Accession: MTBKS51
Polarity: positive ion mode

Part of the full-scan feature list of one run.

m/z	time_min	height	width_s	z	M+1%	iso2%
446.359	14.90	3.6e1	4	-	-	-
589.524	14.90	3.4e1	6	-	-	-
678.658	14.90	2.9e1	5	-	-	-
562.507	14.91	7.3e1	8	-	-	-
544.464	14.91	7.0e1	20	-	-	-
513.397	14.91	4.3e1	5	-	-	-
567.551	14.91	3.2e1	6	-	-	-
498.389	14.92	7.1e1	2	-	-	-
533.473	14.92	5.2e1	8	-	-	-
498.487	14.92	4.8e1	6	-	-	-
579.543	14.92	4.5e1	9	-	-	-
648.622	14.92	4.2e1	9	-	-	-
650.628	14.92	3.7e1	8	-	-	-
672.495	14.92	3.7e1	3	-	-	-
165.986	14.92	3.5e1	11	-	-	-
570.444	14.93	1.1e2	15	-	-	-
521.466	14.93	6.9e1	10	-	-	-
396.326	14.93	6.4e1	7	-	-	-
632.584	14.93	5.6e1	9	-	-	-
455.427	14.93	5.4e1	5	-	-	-
525.497	14.93	3.5e1	5	-	-	-
241.887	14.93	3.4e1	8	-	-	-
516.442	14.93	7.7e1	7	-	-	-
556.437	14.93	7.5e1	4	-	-	-
604.555	14.93	7.2e1	15	-	-	-
462.390	14.93	6.4e1	7	-	-	-
523.487	14.93	5.4e1	6	-	-	-
537.498	14.93	5.0e1	6	-	-	-
596.592	14.93	4.6e1	7	-	-	-
565.522	14.93	4.3e1	4	-	-	-
448.380	14.93	4.2e1	13	-	-	-
688.645	14.93	3.4e1	4	-	-	-
368.298	14.93	3.0e1	4	-	-	-
562.515	14.94	8.6e1	6	-	-	-
450.395	14.94	7.7e1	12	-	-	-
594.571	14.94	6.2e1	7	-	-	-
445.312	14.94	6.1e1	15	-	-	-
568.565	14.94	5.9e1	5	-	-	-
408.352	14.94	5.8e1	17	-	-	-
422.354	14.94	5.8e1	7	-	-	-
575.517	14.94	5.3e1	8	-	-	-
421.335	14.94	4.8e1	9	-	-	-
439.386	14.94	4.7e1	5	-	-	-
142.989	14.94	4.3e1	3	-	-	-
547.489	14.94	4.2e1	4	-	-	-
434.359	14.94	3.9e1	21	-	-	-
460.380	14.94	3.8e1	6	-	-	-
601.521	14.94	3.6e1	4	-	-	-
515.420	14.94	3.3e1	4	-	-	-
702.512	14.95	6.5e1	5	-	-	-
245.880	14.95	5.3e1	7	-	-	-
588.523	14.95	5.1e1	14	-	-	-
149.021	14.95	3.7e1	14	-	-	-
624.627	14.95	3.3e1	4	-	-	-
412.369	14.95	3.3e1	7	-	-	-
639.265	14.95	3.1e1	16	-	-	-
357.262	14.95	3.0e1	5	-	-	-
658.610	14.95	2.9e1	3	-	-	-
549.493	14.96	5.1e1	4	-	-	-
499.381	14.96	3.8e1	6	-	-	-
457.446	14.96	3.4e1	10	-	-	-
630.568	14.96	3.4e1	5	-	-	-
488.410	14.97	7.3e1	6	-	-	-
622.600	14.97	6.1e1	6	-	-	-
426.395	14.97	5.8e1	4	-	-	-
500.411	14.97	4.6e1	3	-	-	-
587.493	14.97	3.9e1	5	-	-	-
411.352	14.97	3.6e1	4	-	-	-
616.448	14.97	3.4e1	2	-	-	-
438.382	14.98	1.1e2	27	-	-	-
542.435	14.98	8.0e1	3	-	-	-
465.394	14.98	7.5e1	6	-	-	-
514.423	14.98	5.1e1	3	-	-	-
463.395	14.98	4.3e1	5	-	-	-
443.327	14.98	4.0e1	6	-	-	-
577.538	14.98	3.9e1	10	-	-	-
461.366	14.98	3.3e1	5	-	-	-
576.525	14.98	8.3e1	8	-	-	-
469.435	14.98	8.2e1	7	-	-	-
394.342	14.98	4.3e1	7	-	-	-
648.615	14.98	4.0e1	4	-	-	-
421.340	14.98	3.9e1	2	-	-	-
646.585	14.98	3.6e1	3	-	-	-
509.468	14.99	8.0e1	9	-	-	-
440.414	14.99	7.2e1	4	-	-	-
401.274	14.99	5.5e1	11	-	-	-
448.372	14.99	4.8e1	5	-	-	-
531.451	14.99	4.1e1	3	-	-	-
541.426	14.99	3.8e1	6	-	-	-
270.275	14.99	3.8e1	8	-	-	-
597.451	14.99	3.3e1	5	-	-	-
335.274	15.00	5.0e1	3	-	-	-
630.577	15.00	4.6e1	4	-	-	-
760.542	15.00	3.6e1	17	-	-	-
457.339	15.00	3.4e1	3	-	-	-
573.494	15.00	3.2e1	3	-	-	-
397.337	15.00	3.1e1	6	-	-	-
594.559	15.01	7.7e1	11	-	-	-
574.519	15.01	7.5e1	5	-	-	-
436.376	15.01	5.9e1	23	-	-	-
747.538	15.01	3.7e1	15	-	-	-
538.509	15.02	9.9e1	11	-	-	-
540.526	15.02	7.3e1	11	-	-	-
502.419	15.02	7.2e1	12	-	-	-
423.341	15.02	6.7e1	7	-	-	-
549.502	15.02	6.2e1	8	-	-	-
474.389	15.02	5.1e1	11	-	-	-
412.380	15.02	4.3e1	23	-	-	-
411.345	15.02	4.3e1	5	-	-	-
443.316	15.02	3.7e1	4	-	-	-
398.356	15.02	3.1e1	4	-	-	-
467.425	15.03	7.1e1	3	-	-	-
366.305	15.03	6.6e1	4	-	-	-
563.509	15.03	6.3e1	4	-	-	-
115.964	15.03	4.9e1	6	-	-	-
568.461	15.03	4.1e1	4	-	-	-
391.282	15.03	3.4e1	4	-	-	-
602.550	15.04	6.0e1	3	-	-	-
650.627	15.04	4.8e1	5	-	-	-
561.505	15.04	4.6e1	3	-	-	-
662.636	15.04	4.0e1	6	-	-	-
533.464	15.04	7.6e1	5	-	-	-
450.390	15.04	7.5e1	6	-	-	-
477.403	15.04	5.6e1	5	-	-	-
540.417	15.04	5.5e1	9	-	-	-
642.566	15.04	5.2e1	5	-	-	-
582.563	15.04	5.2e1	4	-	-	-
790.546	15.04	3.9e1	5	-	-	-
484.368	15.05	1.3e2	21	-	-	-
456.441	15.05	9.4e1	30	-	-	-
523.477	15.05	7.7e1	8	-	-	-
544.470	15.05	7.4e1	8	-	-	-
549.491	15.05	6.9e1	3	-	-	-
462.396	15.05	6.6e1	8	-	-	-
630.566	15.05	6.1e1	4	-	-	-
636.613	15.05	5.7e1	19	-	-	-
571.450	15.05	5.6e1	17	-	-	-
616.561	15.05	5.3e1	9	-	-	-
256.913	15.05	3.7e1	10	-	-	-
457.451	15.05	3.5e1	5	-	-	-
243.882	15.06	1.2e2	23	1	27	-
530.447	15.06	1.0e2	14	-	-	-
476.407	15.06	9.6e1	39	-	-	-
574.507	15.06	7.7e1	20	-	-	-
632.589	15.06	6.2e1	7	-	-	-
568.549	15.06	6.1e1	5	-	-	-
408.347	15.06	5.4e1	5	-	-	-
141.958	15.06	5.0e1	8	-	-	-
591.533	15.06	4.9e1	6	-	-	-
463.386	15.06	4.8e1	3	-	-	-
411.349	15.06	4.1e1	3	-	-	-
566.536	15.07	9.8e1	14	-	-	-
479.420	15.07	8.4e1	11	-	-	-
568.560	15.07	6.7e1	10	1	55	-
442.425	15.07	6.7e1	4	-	-	-
648.618	15.07	6.4e1	7	1	51	-
554.436	15.07	5.8e1	5	-	-	-
500.402	15.07	4.7e1	6	-	-	-
623.607	15.07	4.3e1	9	-	-	-
174.957	15.07	3.5e1	5	-	-	-
485.481	15.07	3.4e1	5	-	-	-
573.417	15.07	2.9e1	3	-	-	-
614.470	15.08	1.3e2	24	-	-	-
561.494	15.08	5.0e1	7	-	-	-
624.617	15.08	5.0e1	15	-	-	-
589.527	15.08	4.1e1	8	-	-	-
291.249	15.08	3.5e1	6	-	-	-
223.986	15.09	1.3e2	19	-	-	-
552.523	15.09	1.2e2	9	-	-	-
464.410	15.09	1.1e2	29	-	-	-
439.389	15.09	4.7e1	7	-	-	-
460.380	15.09	4.3e1	11	-	-	-
433.339	15.09	4.3e1	10	-	-	-
357.250	15.09	4.0e1	5	-	-	-
414.400	15.09	3.6e1	3	-	-	-
425.375	15.09	3.6e1	5	-	-	-
544.463	15.09	9.1e1	7	-	-	-
623.253	15.09	7.2e1	12	-	-	-
598.476	15.09	7.2e1	6	-	-	-
632.576	15.09	6.4e1	7	-	-	-
156.991	15.09	4.0e1	13	-	-	-
459.341	15.09	3.7e1	5	-	-	-
395.327	15.09	3.3e1	4	-	-	-
501.400	15.09	3.2e1	10	-	-	-
556.448	15.10	1.1e2	7	-	-	-
638.612	15.10	6.0e1	2	-	-	-
595.574	15.10	5.5e1	3	-	-	-
443.324	15.10	5.2e1	5	-	-	-
567.546	15.10	5.1e1	9	-	-	-
609.598	15.10	4.1e1	10	-	-	-
678.219	15.10	3.9e1	6	-	-	-
172.985	15.10	3.2e1	7	-	-	-
590.540	15.11	8.8e1	21	-	-	-
286.902	15.11	5.6e1	14	-	-	-
659.494	15.11	4.9e1	10	-	-	-
241.885	15.11	4.7e1	7	-	-	-
494.790	15.11	4.2e1	14	-	-	-
313.900	15.11	4.1e1	9	-	-	-
569.574	15.11	3.5e1	5	-	-	-
176.957	15.11	3.4e1	4	-	-	-
